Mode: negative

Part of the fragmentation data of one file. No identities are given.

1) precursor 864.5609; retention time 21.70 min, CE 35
(818.332 1), (806.489 1), (805.486 6),
(804.314 2), (521.307 12), (520.304 89),
(449.230 1), (330.236 8), (329.233 100),
(327.217 1), (311.223 2), (295.228 10),
(293.212 1)

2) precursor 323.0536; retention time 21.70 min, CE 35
(305.212 2), (305.177 2), (304.163 2),
(279.197 1), (279.064 1), (260.173 4),
(256.069 9), (255.066 71), (242.163 2),
(176.041 6), (175.038 100)

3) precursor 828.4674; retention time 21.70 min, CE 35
(769.558 4), (769.391 2), (768.553 27),
(767.540 6), (535.323 2), (534.320 11),
(522.310 2), (521.307 10), (520.304 39),
(475.246 3), (450.234 6), (449.230 49),
(295.228 5), (294.143 9), (293.139 100),
(292.127 3), (291.124 4)

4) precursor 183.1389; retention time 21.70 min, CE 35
(183.139 4), (171.984 1), (169.052 1),
(168.996 3), (166.032 11), (165.128 8),
(165.091 8), (165.055 3), (164.903 1),
(155.143 3), (155.050 2), (154.950 15),
(154.066 1), (140.071 4), (139.938 22),
(139.113 17), (139.076 8), (138.987 6),
(138.964 5), (138.907 52), (136.983 3),
(136.894 19), (122.895 4), (119.931 1),
(119.050 13), (115.040 1), (114.933 2),
(112.985 100), (97.065 2), (94.917 16),
(93.932 22), (68.995 9)

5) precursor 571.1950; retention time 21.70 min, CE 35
(553.425 3), (553.242 13), (552.237 18),
(542.251 3), (526.256 6), (514.216 4),
(511.324 2), (510.319 5), (503.324 2),
(491.193 3), (463.138 4), (424.182 14),
(423.178 100), (422.166 13), (421.163 6),
(396.277 2), (395.300 5), (395.117 3),
(394.296 21), (394.263 3), (394.230 2),
(391.225 9), (316.125 9), (315.121 94),
(315.100 3), (315.049 5), (294.143 3),
(293.140 23), (285.111 25), (275.163 4),
(255.233 10), (255.067 6), (243.064 3),
(241.012 4), (187.002 14)

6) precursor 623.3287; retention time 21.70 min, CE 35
(614.232 8), (613.731 21), (613.230 7),
(605.318 5), (592.238 4), (591.737 7),
(561.329 2), (472.682 3), (472.179 3),
(448.300 17), (447.296 100), (429.286 2)

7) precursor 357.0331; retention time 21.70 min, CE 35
(354.658 1), (344.412 2), (342.125 2),
(330.729 2), (313.275 10), (312.963 1),
(310.932 1), (306.812 1), (276.164 2),
(264.841 2), (263.265 1), (225.008 2),
(204.808 1), (193.037 37), (191.021 48),
(167.907 1), (165.005 24), (163.076 2),
(162.990 17), (144.021 2), (143.018 100),
(114.987 88), (99.028 37)

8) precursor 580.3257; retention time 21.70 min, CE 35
(537.250 1), (521.307 21), (520.304 100)

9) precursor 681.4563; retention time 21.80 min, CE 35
(505.337 9), (504.325 2), (352.219 11),
(351.215 100), (333.205 2), (330.237 9),
(329.233 90), (311.223 2), (233.116 2),
(223.095 2), (221.116 3)

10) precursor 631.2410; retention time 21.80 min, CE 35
(613.229 2), (531.224 2), (513.214 4),
(453.167 2), (427.151 2), (384.164 13),
(383.161 100), (381.146 6), (365.151 7),
(347.140 1), (339.172 3), (337.156 8),
(321.161 4), (313.120 4), (303.151 4),
(253.135 5)

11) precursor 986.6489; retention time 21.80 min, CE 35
(927.575 2), (757.558 1), (756.554 6),
(743.542 21), (742.538 100), (741.531 6),
(699.491 2), (698.488 10), (697.481 9),
(671.466 3), (480.310 1), (419.257 1),
(279.234 2)

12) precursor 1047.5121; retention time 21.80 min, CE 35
(1030.506 8), (1029.501 28), (1004.525 9),
(1003.522 24), (979.441 4), (757.419 24),
(756.416 100), (594.364 3), (576.353 3)

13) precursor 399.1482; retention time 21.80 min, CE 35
(381.263 8), (381.227 5), (381.193 5),
(380.252 16), (364.179 5), (363.175 39),
(362.240 1), (362.182 18), (361.178 37),
(356.215 8), (355.212 65), (354.235 6),
(354.203 3), (353.230 27), (352.218 100),
(351.215 9), (337.202 4), (336.225 2),
(335.223 7), (334.209 5), (332.252 3),
(331.249 22), (330.236 41), (329.233 5),
(326.205 3), (325.201 8), (320.186 3),
(319.191 2), (317.212 2), (311.222 7),
(302.184 2), (301.180 11), (293.212 1),
(285.170 5), (224.061 3), (145.050 1)

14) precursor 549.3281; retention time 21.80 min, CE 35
(532.320 3), (531.440 4), (531.317 16),
(506.275 1), (490.309 1), (489.307 6),
(487.327 3), (482.283 1), (481.280 5),
(481.173 1), (374.299 14), (374.201 5),
(373.296 100), (373.239 4), (372.280 1),
(325.238 9), (313.275 3), (293.212 3),
(249.222 4)

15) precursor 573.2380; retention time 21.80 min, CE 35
(555.441 1), (555.320 3), (554.311 1),
(530.220 1), (528.176 4), (527.296 1),
(527.219 2), (523.323 2), (522.319 5),
(515.323 1), (514.283 2), (505.800 4),
(505.336 4), (505.009 2), (504.325 4),
(494.283 9), (493.280 65), (476.273 4),
(475.270 26), (439.216 2), (415.137 1),
(398.208 13), (397.295 4), (397.205 100),
(396.184 2), (358.205 3)

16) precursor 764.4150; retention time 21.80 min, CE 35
(719.403 2), (718.396 2), (717.388 1),
(713.557 1), (705.339 3), (660.515 3),
(659.512 6), (534.320 4), (521.307 17),
(520.304 100), (450.233 3), (449.231 21),
(435.251 2), (435.156 1), (433.235 2),
(410.240 1), (409.236 7), (295.228 5)

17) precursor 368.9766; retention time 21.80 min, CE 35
(351.254 3), (351.217 11), (350.205 2),
(341.866 1), (325.273 1), (325.238 5),
(325.202 1), (324.226 2), (307.228 5),
(306.216 1), (300.902 4), (242.943 1),
(232.915 2), (219.989 2), (218.986 73),
(169.992 2), (168.989 100), (118.992 4)

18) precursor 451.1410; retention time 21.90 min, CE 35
(384.156 17), (383.154 100)

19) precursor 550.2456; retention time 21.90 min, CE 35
(533.237 7), (532.233 27), (531.442 6),
(531.317 8), (507.236 5), (506.256 44),
(506.220 7), (505.355 4), (505.316 4),
(505.215 16), (504.240 24), (504.202 16),
(493.280 24), (488.245 5), (483.295 11),
(483.201 6), (482.284 3), (482.208 6),
(481.281 6), (481.203 5), (469.280 3),
(463.210 5), (462.208 27), (460.216 18),
(458.198 6), (454.235 12), (453.232 63),
(431.300 18), (430.296 100), (375.276 2),
(375.219 22), (374.299 10), (374.201 19),
(373.296 32), (373.204 5), (193.051 3)

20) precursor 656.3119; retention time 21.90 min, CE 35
(589.298 3), (481.282 16), (480.279 100)

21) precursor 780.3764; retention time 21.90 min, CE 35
(719.543 2), (605.369 4), (535.259 5),
(513.086 10), (448.316 5), (447.312 4),
(429.262 2), (410.239 1), (409.236 6),
(408.284 7), (407.280 7), (399.148 7),
(389.196 2), (384.158 2), (383.154 6),
(371.244 2), (371.185 5), (247.044 2),
(246.052 7), (245.049 100)

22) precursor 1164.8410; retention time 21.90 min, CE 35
(1106.770 5), (1105.768 10), (1005.971 2),
(743.541 30), (742.538 100), (480.308 2),
(407.280 5)

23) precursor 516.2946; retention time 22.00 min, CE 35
(499.291 4), (471.291 15), (470.289 45),
(455.301 1), (452.277 2), (449.309 33),
(448.307 100), (341.270 11), (319.228 1)

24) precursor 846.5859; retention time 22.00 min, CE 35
(796.580 3), (787.662 3), (786.656 24),
(785.653 29), (743.541 29), (742.538 100),
(279.233 2)

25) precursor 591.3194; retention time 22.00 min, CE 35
(573.452 1), (547.324 2), (546.316 2),
(519.298 1), (468.241 2), (467.237 22),
(466.234 100), (465.223 3), (455.238 1),
(454.235 7), (423.248 4), (422.291 5),
(422.245 22), (378.255 4), (341.151 1),
(297.161 1), (290.159 4), (289.156 32),
(288.144 2), (287.140 2), (258.169 7),
(257.166 65), (256.154 2), (255.150 3),
(253.171 2), (245.166 4), (242.143 1),
(213.103 2)

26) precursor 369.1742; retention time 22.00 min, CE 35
(369.174 62), (355.154 6), (354.150 100),
(353.143 50), (352.221 2), (351.253 6),
(351.218 35), (351.164 12), (350.242 2),
(350.205 9), (339.127 9), (333.207 4),
(326.156 2), (326.119 2), (325.238 5),
(325.111 2), (324.226 2), (313.148 2),
(311.132 2), (310.124 6), (307.229 12),
(306.216 8), (299.128 4), (298.124 67),
(297.117 4), (291.198 7), (290.185 11),
(289.181 2), (287.148 2), (262.226 2),
(246.195 6), (243.124 4), (230.062 2),
(218.986 20), (185.118 5), (168.990 32)

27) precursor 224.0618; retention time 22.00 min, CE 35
(179.144 1), (98.956 2), (96.960 100)

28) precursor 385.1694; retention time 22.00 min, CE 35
(385.169 19), (370.145 18), (368.162 11),
(367.285 19), (367.249 60), (367.227 12),
(367.190 11), (367.158 100), (366.237 9),
(356.863 10), (356.188 12), (354.146 11),
(353.143 73), (349.238 9), (349.201 8),
(342.171 12), (341.269 15), (341.214 14),
(341.175 11), (341.142 23), (339.290 9),
(330.244 22), (325.238 8), (323.259 12),
(317.098 47), (316.947 33), (316.874 12),
(313.238 15), (313.148 15), (312.140 7),
(305.176 34), (299.132 8), (269.048 10),
(248.961 41), (180.900 7), (112.986 11)

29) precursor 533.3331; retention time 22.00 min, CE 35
(516.326 4), (515.322 20), (515.288 2),
(515.254 5), (514.247 3), (506.271 2),
(505.267 11), (504.264 6), (488.259 1),
(487.257 8), (486.253 4), (471.297 1),
(449.310 3), (448.307 4), (358.304 15),
(358.267 2), (357.301 100), (357.265 13),
(356.280 4), (339.290 3), (224.070 1),
(175.025 2)

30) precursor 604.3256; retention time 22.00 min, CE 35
(545.307 19), (544.304 100)

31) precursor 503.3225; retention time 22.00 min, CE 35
(486.315 22), (486.253 3), (486.216 26),
(485.311 100), (485.219 28), (484.216 10),
(482.185 5), (478.251 2), (477.249 12),
(476.247 6), (474.315 2), (473.311 10),
(460.242 6), (460.192 18), (459.310 2),
(459.239 33), (458.237 16), (457.225 6),
(443.301 2), (442.226 2), (441.229 2),
(440.207 2), (434.872 4), (411.218 2),
(399.124 2), (385.296 3), (383.153 3),
(381.113 5), (327.290 5), (327.254 8),
(306.251 3), (305.249 4), (297.280 2),
(279.232 27), (175.024 2), (157.014 3)

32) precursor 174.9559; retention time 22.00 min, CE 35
(146.961 100)

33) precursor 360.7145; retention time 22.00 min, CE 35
(360.714 28), (343.211 34), (343.191 11),
(342.870 15), (342.237 14), (342.139 8),
(342.116 12), (333.122 100), (331.128 9),
(331.107 18), (325.202 85), (317.211 27),
(317.175 14), (317.151 12), (316.159 13),
(315.919 11), (315.882 7), (315.112 9),
(313.097 22), (307.191 10), (293.139 9),
(293.062 11), (292.987 53), (292.908 7),
(291.884 67), (289.096 37), (276.160 24),
(271.086 7), (225.074 37), (224.999 15),
(190.987 8), (174.955 9), (172.976 11),
(172.087 25), (157.012 24), (113.024 8)

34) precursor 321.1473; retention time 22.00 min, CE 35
(304.162 6), (303.233 11), (303.197 27),
(303.160 26), (302.221 11), (293.173 4),
(287.123 32), (278.185 4), (278.056 5),
(277.254 26), (277.217 22), (277.180 31),
(277.143 9), (277.053 39), (276.897 31),
(276.241 5), (276.167 6), (275.201 3),
(275.163 51), (259.207 7), (259.170 21),
(253.145 31), (241.159 9), (241.087 18),
(241.050 11), (239.119 5), (209.095 9),
(197.097 9), (180.111 4), (174.956 16),
(174.158 5), (173.155 36), (148.952 5),
(136.932 4), (121.030 15), (96.970 100)

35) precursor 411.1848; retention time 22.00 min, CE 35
(393.266 9), (393.238 3), (393.232 2),
(393.137 3), (392.253 2), (391.226 4),
(376.702 7), (376.223 2), (376.200 7),
(375.217 21), (375.126 2), (367.285 2),
(367.251 4), (367.230 4), (367.189 3),
(367.157 8), (366.986 3), (355.224 4),
(353.233 8), (351.217 3), (349.274 2),
(349.238 3), (344.134 2), (343.984 7),
(343.129 8), (342.980 58), (332.187 4),
(243.101 3), (213.023 7), (194.039 4),
(193.036 100), (175.025 4), (153.999 3),
(152.996 15), (131.035 5), (113.024 2)

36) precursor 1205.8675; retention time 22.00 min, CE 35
(1147.796 3), (1146.792 6), (799.668 1),
(743.541 11), (742.538 33), (449.310 18),
(448.306 100)

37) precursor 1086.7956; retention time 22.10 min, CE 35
(1028.723 2), (1027.719 8), (743.542 22),
(742.538 100), (330.237 3), (329.233 34)

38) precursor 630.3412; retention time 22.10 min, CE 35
(571.322 18), (570.318 100), (569.307 23),
(568.304 2)

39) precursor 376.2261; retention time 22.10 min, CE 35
(367.194 23), (359.222 57), (359.185 25),
(359.150 65), (358.214 46), (357.206 30),
(333.243 100), (333.207 52), (333.171 63),
(332.229 13), (331.227 44), (331.191 28),
(331.154 20), (315.233 31), (315.195 26),
(315.160 39), (313.217 13), (309.207 14),
(307.856 35), (295.098 13), (294.244 13),
(292.983 26), (292.228 15), (292.132 16),
(290.142 13), (289.218 13), (289.181 13),
(289.108 12), (275.129 26), (267.124 22),
(265.108 16), (253.123 13), (249.113 14),
(221.118 13), (142.026 14), (124.007 46)

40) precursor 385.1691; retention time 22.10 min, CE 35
(368.280 7), (368.253 12), (368.198 13),
(367.285 18), (367.249 100), (367.226 9),
(367.194 85), (352.221 8), (351.218 57),
(349.239 9), (349.203 20), (342.172 19),
(341.306 8), (341.270 10), (341.212 7),
(341.175 7), (341.062 9), (339.290 21),
(333.207 9), (330.244 21), (325.238 10),
(323.295 13), (323.259 9), (321.279 6),
(317.098 9), (316.948 8), (313.238 21),
(305.175 7), (295.108 7), (289.217 7),
(269.158 45), (269.048 10), (251.148 19),
(248.960 10), (221.137 7), (145.051 8)
